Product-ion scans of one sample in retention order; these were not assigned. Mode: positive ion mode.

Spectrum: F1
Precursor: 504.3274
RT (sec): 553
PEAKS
133.0859   6 | 166.0907   3 | 175.0963   2 | 177.1126   3 | 221.1355   2 | 289.1617   2
333.1851   6 | 377.2178   4 | 413.2827   3 | 457.3139   2 | 501.3189   4 | 501.8204   6
502.3299   2 | 504.3269   100
$$$$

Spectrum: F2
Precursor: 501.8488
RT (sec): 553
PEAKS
133.0869   100 | 144.0768   80 | 166.0907   58 | 177.1136   87 | 221.1432   26 | 289.1622   47
333.1878   55 | 377.2177   51 | 419.2148   26 | 421.2434   25 | 481.2657   39 | 499.3747   53
$$$$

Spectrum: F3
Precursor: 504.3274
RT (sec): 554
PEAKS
133.0872   5 | 144.0769   4 | 166.0879   4 | 177.1153   3 | 289.1667   2 | 333.1835   6
377.2122   3 | 463.2524   2 | 501.3208   3 | 501.8190   3 | 502.3271   2 | 504.3263   100
$$$$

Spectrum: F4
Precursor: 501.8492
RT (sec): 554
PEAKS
133.0883   100 | 144.0773   88 | 177.1118   68 | 210.1177   25 | 221.1379   50 | 277.0915   38
289.1609   47 | 333.1891   72 | 377.2151   32 | 378.2177   38 | 481.2700   40 | 499.3568   25
$$$$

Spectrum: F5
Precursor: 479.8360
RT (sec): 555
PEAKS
131.0707   18 | 133.0867   100 | 144.0779   70 | 152.0572   23 | 166.0893   32 | 177.1126   98
188.1062   18 | 221.1411   33 | 277.1031   31 | 289.1617   31 | 331.1802   22 | 333.1891   54
375.2041   19 | 377.2158   83 | 399.2717   22 | 413.2855   23 | 414.2826   19 | 419.2213   19
427.2997   18 | 457.3133   37 | 471.3312   29
$$$$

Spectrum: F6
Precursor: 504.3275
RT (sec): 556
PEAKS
144.0766   6 | 177.1163   7 | 504.3266   100
$$$$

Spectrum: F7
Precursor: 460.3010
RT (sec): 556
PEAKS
133.0853   3 | 177.1109   6 | 188.1068   4 | 289.1667   4 | 377.2175   3 | 437.2386   4
457.2867   3 | 457.7892   3 | 460.3012   100
$$$$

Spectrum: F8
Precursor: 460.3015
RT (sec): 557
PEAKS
133.0864   2 | 144.0764   2 | 177.1116   3 | 221.1387   2 | 333.1912   5 | 334.1927   2
375.1981   2 | 419.2257   2 | 437.2422   2 | 457.2890   4 | 457.7946   5 | 460.3004   100
$$$$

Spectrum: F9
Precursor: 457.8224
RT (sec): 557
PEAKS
133.0864   100 | 144.0774   29 | 166.0896   46 | 177.1153   85 | 189.0362   26 | 233.0677   55
277.0928   34 | 289.1641   28 | 333.1879   52 | 375.2068   40 | 377.2126   65 | 378.2180   35
413.2817   35 | 421.2397   33 | 427.2911   28 | 435.2795   37 | 437.2364   64
$$$$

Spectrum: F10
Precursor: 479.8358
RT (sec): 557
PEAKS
133.0840   65 | 144.0770   100 | 177.1126   75 | 221.1329   46
$$$$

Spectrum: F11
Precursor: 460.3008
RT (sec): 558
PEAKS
133.0860   4 | 166.0875   4 | 177.1119   6 | 333.1873   7 | 457.2904   6 | 460.3002   100
$$$$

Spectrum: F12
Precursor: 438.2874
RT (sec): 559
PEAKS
177.1103   7 | 233.0746   6 | 435.2764   18 | 435.7757   16 | 436.2798   14 | 438.2856   100
$$$$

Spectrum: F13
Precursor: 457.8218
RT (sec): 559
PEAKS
133.0861   100 | 419.2244   57
$$$$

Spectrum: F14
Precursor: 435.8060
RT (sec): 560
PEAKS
133.0894   77 | 207.0594   89 | 233.0698   81 | 413.2583   85 | 413.7633   100
$$$$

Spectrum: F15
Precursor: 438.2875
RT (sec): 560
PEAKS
435.2829   6 | 435.7807   9 | 438.2881   100
$$$$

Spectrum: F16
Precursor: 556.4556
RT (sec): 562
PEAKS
201.1113   100 | 202.1154   12 | 311.2948   79 | 312.2954   19 | 313.2962   5 | 556.4578   33
$$$$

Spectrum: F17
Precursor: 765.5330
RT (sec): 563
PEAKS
765.5332   100
$$$$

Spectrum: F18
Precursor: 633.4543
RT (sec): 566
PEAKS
633.4543   100
$$$$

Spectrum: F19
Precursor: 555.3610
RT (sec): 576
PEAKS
144.0719   6 | 177.1158   10 | 283.2618   8 | 555.3600   100
$$$$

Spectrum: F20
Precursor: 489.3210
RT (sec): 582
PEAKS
133.0863   12 | 144.0793   9 | 486.8352   5 | 489.3208   100
$$$$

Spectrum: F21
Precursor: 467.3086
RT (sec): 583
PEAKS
333.1956   7 | 437.2280   5 | 467.3082   100
$$$$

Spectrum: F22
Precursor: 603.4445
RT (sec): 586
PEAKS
600.4175   4 | 603.4447   100
$$$$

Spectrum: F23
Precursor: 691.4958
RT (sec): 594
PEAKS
691.4954   100
$$$$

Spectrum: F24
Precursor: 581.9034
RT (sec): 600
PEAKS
133.0853   36 | 144.0766   43 | 166.0884   11 | 177.1122   32 | 199.1325   12 | 227.1591   11
283.2627   100 | 284.2651   16 | 311.2934   18 | 333.1908   14 | 377.2096   18 | 419.2240   11
569.3034   17
$$$$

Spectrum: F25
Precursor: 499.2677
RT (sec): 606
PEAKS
142.9383   8 | 195.1178   4 | 419.3135   8 | 420.3206   4 | 496.3236   4 | 496.5118   3
497.3399   5 | 499.2673   100
$$$$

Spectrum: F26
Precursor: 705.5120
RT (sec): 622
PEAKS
705.5123   100
$$$$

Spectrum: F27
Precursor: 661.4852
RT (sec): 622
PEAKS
641.7332   1 | 661.4869   100
$$$$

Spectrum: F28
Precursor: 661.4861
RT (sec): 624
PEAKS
133.0876   1 | 661.4866   100
$$$$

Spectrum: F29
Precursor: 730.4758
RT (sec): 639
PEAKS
133.0891   8 | 144.0768   5 | 166.0892   8 | 177.1137   8 | 377.2164   6 | 421.2359   5
728.5009   6 | 730.4761   100
$$$$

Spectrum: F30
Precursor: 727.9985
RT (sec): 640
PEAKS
133.0861   100 | 144.0763   22 | 166.0901   43 | 177.1112   82 | 188.1026   47 | 210.1152   24
421.2450   25
$$$$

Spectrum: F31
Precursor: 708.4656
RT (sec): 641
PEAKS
133.0847   6 | 144.0774   8 | 166.0893   5 | 177.1171   5 | 188.1020   4 | 210.1164   5
221.1476   4 | 708.4637   100
$$$$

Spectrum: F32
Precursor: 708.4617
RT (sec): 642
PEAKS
117.0879   4 | 133.0878   4 | 144.0767   7 | 166.0889   3 | 177.1105   6 | 188.1005   3
210.1161   3 | 333.1835   3 | 708.4611   100
$$$$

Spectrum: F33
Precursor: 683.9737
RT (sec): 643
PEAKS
133.0888   75 | 144.0769   51 | 166.0908   64 | 177.1117   100 | 188.1020   29 | 210.1188   41
377.2211   61 | 421.2437   45 | 499.3744   26
$$$$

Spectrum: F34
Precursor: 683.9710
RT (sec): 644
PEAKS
111.1179   31 | 117.0922   23 | 133.0856   100 | 144.0757   98 | 155.0979   28 | 166.0907   33
177.1123   77 | 188.1036   39 | 199.1274   31 | 210.1156   25 | 221.1416   58 | 232.1277   39
276.1557   25 | 289.1615   24 | 333.1931   27 | 375.1945   26 | 377.2128   43 | 421.2420   32
639.3518   29
$$$$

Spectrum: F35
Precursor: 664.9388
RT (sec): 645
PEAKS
133.0883   6 | 144.0774   9 | 166.0876   8 | 177.1094   5 | 188.1050   5 | 210.1167   4
254.1457   3 | 333.1924   6 | 421.2432   3 | 613.3330   3 | 657.3665   3 | 664.9387   100
$$$$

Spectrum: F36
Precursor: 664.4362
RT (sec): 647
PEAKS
133.0862   7 | 144.0772   5 | 166.0905   9 | 177.1099   4 | 221.1382   3 | 349.1867   3
377.2106   3 | 657.3661   3 | 661.4711   3 | 664.4361   100
$$$$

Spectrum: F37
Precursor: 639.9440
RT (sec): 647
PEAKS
133.0867   82 | 144.0766   100 | 155.0977   21 | 166.0902   57 | 177.1119   80 | 221.1382   30
232.1257   21 | 331.1739   20 | 333.1895   39 | 377.2129   38 | 421.2403   31
$$$$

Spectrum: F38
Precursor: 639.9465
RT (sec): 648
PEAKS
133.0860   100 | 144.0768   91 | 166.0891   55 | 177.1125   97 | 178.1171   30 | 188.1028   37
221.1343   46 | 232.1273   26 | 333.1900   33 | 377.2167   54 | 419.2280   32 | 421.2421   51
463.2594   30 | 525.2902   31 | 613.3396   49
$$$$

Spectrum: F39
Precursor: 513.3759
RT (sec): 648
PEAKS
157.1248   10 | 158.1271   5 | 185.1545   6 | 283.2623   5 | 297.2781   7 | 311.2955   6
312.2961   8 | 511.3917   7 | 513.3762   100
$$$$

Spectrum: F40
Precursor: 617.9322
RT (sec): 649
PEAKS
102.0688   14 | 133.0861   68 | 144.0764   36 | 166.0895   43 | 177.1123   48 | 188.1045   18
221.1362   38 | 289.1588   16 | 377.2135   31 | 429.2713   17 | 457.3116   16 | 465.2588   21
567.3018   15 | 613.3386   14 | 615.4451   100
$$$$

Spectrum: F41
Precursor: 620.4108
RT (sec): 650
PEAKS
133.0874   6 | 144.0761   6 | 166.0883   3 | 177.1104   5 | 188.1004   1 | 210.1178   1
333.1872   3 | 375.1947   2 | 377.2174   3 | 421.2407   1 | 463.2448   2 | 499.3578   1
507.2731   1 | 525.2786   1 | 569.3177   1 | 614.3440   1 | 617.4373   1 | 620.4099   100
$$$$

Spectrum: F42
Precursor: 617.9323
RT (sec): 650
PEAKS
117.0887   14 | 133.0873   75 | 144.0774   100 | 166.0879   33 | 177.1135   53 | 178.1140   17
188.1030   40 | 210.1166   13 | 221.1412   13 | 232.1275   15 | 265.1642   14 | 333.1895   28
377.2160   27 | 419.2287   24 | 421.2374   29 | 471.3248   16 | 485.3414   12 | 613.3460   23
615.4434   90
$$$$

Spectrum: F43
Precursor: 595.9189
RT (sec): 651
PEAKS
122.0639   25 | 133.0865   79 | 144.0771   89 | 166.0905   100 | 177.1117   86 | 188.1030   54
199.0945   34 | 210.1159   31 | 221.1396   38 | 283.1660   23 | 333.1852   26 | 375.2009   35
377.2142   72 | 378.2199   34 | 413.2968   28 | 419.2285   32 | 421.2374   38
$$$$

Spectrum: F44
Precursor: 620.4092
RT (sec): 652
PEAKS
144.0809   7 | 166.0887   7 | 177.1153   6 | 221.1287   6 | 322.3011   6 | 617.4430   6
620.4106   100
$$$$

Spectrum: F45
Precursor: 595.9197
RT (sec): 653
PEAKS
133.0857   100 | 144.0771   39 | 166.0913   32 | 177.1110   27 | 188.0998   45 | 221.1398   47
311.2896   24 | 377.2119   36 | 525.2892   25
$$$$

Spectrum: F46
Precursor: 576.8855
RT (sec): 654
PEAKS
133.0863   8 | 144.0767   9 | 166.0875   8 | 177.1145   12 | 377.2197   7 | 573.4424   6
576.8835   100
$$$$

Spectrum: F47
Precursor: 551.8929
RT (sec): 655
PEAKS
133.0874   80 | 144.0758   88 | 166.0896   100 | 177.1152   88 | 377.2130   34
$$$$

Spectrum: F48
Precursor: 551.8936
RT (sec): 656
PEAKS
133.0873   100 | 144.0765   54 | 166.0875   64 | 177.1116   85 | 188.1016   36 | 265.1614   23
333.1889   37 | 377.2162   43 | 421.2424   36 | 469.3487   32 | 481.2658   31 | 483.3555   22
525.2926   35
$$$$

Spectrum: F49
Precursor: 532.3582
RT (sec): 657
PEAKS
133.0846   3 | 144.0788   7 | 177.1119   6 | 188.1014   6 | 221.1415   5 | 333.1884   3
377.2167   4 | 421.2424   4 | 442.3132   3 | 525.2867   7 | 532.3578   100
$$$$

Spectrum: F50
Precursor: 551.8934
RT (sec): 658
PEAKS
133.0863   100 | 144.0754   80 | 177.1100   59 | 289.1648   59 | 377.2128   66 | 525.2842   42
$$$$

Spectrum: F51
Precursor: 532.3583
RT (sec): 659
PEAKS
133.0846   5 | 166.0893   7 | 177.1123   5 | 188.1025   4 | 199.0898   5 | 221.1367   4
333.1946   5 | 377.2132   4 | 525.2904   5 | 529.4131   5 | 532.3586   100
$$$$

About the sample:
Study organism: Homo sapiens
Acquired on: maXis
This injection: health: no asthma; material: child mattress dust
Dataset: Mattress Dust
Keywords: asthma
